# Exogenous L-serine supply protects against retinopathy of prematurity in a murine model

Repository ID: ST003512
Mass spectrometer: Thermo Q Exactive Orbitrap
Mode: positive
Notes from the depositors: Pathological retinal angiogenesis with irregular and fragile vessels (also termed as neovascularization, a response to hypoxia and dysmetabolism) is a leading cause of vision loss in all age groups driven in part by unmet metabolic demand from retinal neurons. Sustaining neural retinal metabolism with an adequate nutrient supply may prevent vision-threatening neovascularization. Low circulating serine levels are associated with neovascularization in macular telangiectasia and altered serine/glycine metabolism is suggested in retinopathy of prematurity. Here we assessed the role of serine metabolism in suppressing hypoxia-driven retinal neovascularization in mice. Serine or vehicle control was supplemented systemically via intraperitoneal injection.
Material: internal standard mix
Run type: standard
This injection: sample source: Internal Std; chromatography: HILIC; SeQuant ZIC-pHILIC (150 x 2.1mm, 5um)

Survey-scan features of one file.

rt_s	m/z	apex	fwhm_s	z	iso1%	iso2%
1284	203.0519	1.6e4	69	-	-	-
1284	164.1277	7.8e3	128	-	-	-
1285	164.9951	1.2e4	69	-	-	-
1285	399.3458	6.4e3	145	-	-	-
1288	231.0652	8.6e3	246	-	-	-
1288	224.0478	6.5e3	50	-	-	-
1291	145.0130	2.5e4	12	-	-	-
1292	202.9328	1.6e4	50	-	-	-
1292	380.8571	1.0e4	55	-	-	-
1292	203.9550	9.1e3	70	-	-	-
1292	356.8792	7.2e3	83	-	-	-
1292	226.9038	7.2e3	51	-	-	-
1292	280.9100	6.9e3	33	-	-	-
1292	382.3152	6.9e3	34	-	-	-
1292	378.8614	6.8e3	26	-	-	-
1292	192.1589	6.7e3	55	-	-	-
1292	279.2309	6.1e3	11	-	-	-
1294	168.9456	4.8e4	48	-	-	-
1294	191.1384	3.2e4	19	-	-	-
1294	186.9114	1.5e4	50	-	-	-
1294	380.8735	1.4e4	36	-	-	-
1294	242.9066	1.3e4	54	-	-	-
1294	374.8568	1.1e4	32	-	-	-
1294	144.0629	7.5e3	55	-	-	-
1294	402.8979	6.8e3	8	-	-	-
1294	124.1119	6.6e3	14	-	-	-
1294	216.0347	6.6e3	12	-	-	-
1295	162.9286	4.8e4	65	-	-	-
1295	240.9175	3.2e4	52	-	-	-
1295	340.8811	2.9e4	40	-	-	-
1295	264.9539	2.4e4	58	-	-	-
1295	322.8661	1.3e4	47	-	-	-
1295	372.1493	8.2e3	28	-	-	-
1295	314.9022	7.3e3	39	-	-	-
1295	236.9086	7.0e3	54	-	-	-
1295	78.9847	6.1e3	8	-	-	-
1297	136.9496	2.6e4	65	-	-	-
1297	144.9507	2.4e4	18	-	-	-
1297	324.9204	1.2e4	52	-	-	-
1297	318.8993	8.1e3	39	-	-	-
1297	225.1953	7.3e3	66	-	-	-
1297	161.1280	6.9e3	26	-	-	-
1298	140.9588	1.8e4	75	-	-	-
1298	128.9270	8.9e3	12	-	-	-
1298	242.9135	7.9e3	40	-	-	-
1298	150.0546	6.3e3	28	-	-	-
1298	313.2839	6.2e3	25	-	-	-
1299	146.9475	1.1e4	28	-	-	-
1301	175.1436	5.4e4	64	-	-	-
1301	324.8589	1.1e4	22	-	-	-
1301	316.8581	9.9e3	16	-	-	-
1302	390.8305	8.8e3	22	-	-	-
1302	89.0713	8.4e3	112	-	-	-
1302	218.9068	7.9e3	18	-	-	-
1302	290.8668	7.0e3	7	-	-	-
1302	112.0871	6.5e3	7	-	-	-
1303	256.8914	1.3e4	15	-	-	-
1303	294.8762	1.2e4	12	-	-	-
1303	258.9459	9.3e3	11	-	-	-
1303	202.8852	7.4e3	19	-	-	-
1305	218.8948	3.5e4	17	-	-	-
1305	234.9098	8.5e3	24	-	-	-
1305	280.9278	8.4e3	76	-	-	-
1306	323.0005	1.8e4	57	-	-	-
1306	365.0474	1.5e4	18	-	-	-
1306	284.8661	1.3e4	18	-	-	-
1306	180.9034	1.1e4	21	-	-	-
1306	247.0213	7.1e3	66	-	-	-
1308	234.8687	2.1e4	10	-	-	-
1308	194.8763	1.1e4	8	-	-	-
1308	218.8592	9.6e3	11	-	-	-
1308	196.8773	8.4e3	8	-	-	-
1308	316.8140	8.4e3	6	-	-	-
1308	112.9313	7.4e3	17	-	-	-
1308	340.8329	7.4e3	12	-	-	-
1308	78.3626	6.9e3	30	-	-	-
1308	234.8806	6.9e3	7	-	-	-
1308	422.7785	6.7e3	7	-	-	-
1308	332.8321	6.6e3	8	-	-	-
1309	178.8729	4.5e4	11	-	-	-
1309	216.8672	2.8e4	10	-	-	-
1309	144.9507	2.2e4	25	-	-	-
1309	300.8400	1.1e4	12	-	-	-
1309	300.8107	1.1e4	7	-	-	-
1309	420.7507	9.3e3	7	-	-	-
1309	466.7777	8.2e3	6	-	-	-
1310	298.8127	3.5e4	10	-	-	-
1310	338.8050	3.3e4	8	-	-	-
1310	404.7769	2.8e4	10	-	-	-
1310	284.8368	2.0e4	13	-	-	-
1310	444.7694	1.8e4	11	-	-	-
1310	206.0241	1.2e4	53	-	-	-
1310	526.7152	1.1e4	7	-	-	-
1310	382.7949	8.3e3	6	-	-	-
1310	406.7746	8.2e3	6	-	-	-
1310	460.7431	7.8e3	6	-	-	-
1312	388.8027	4.8e4	15	-	-	-
1312	510.7411	2.0e4	11	-	-	-
1312	366.8210	1.5e4	10	-	-	-
1312	450.8030	1.1e4	10	-	-	-
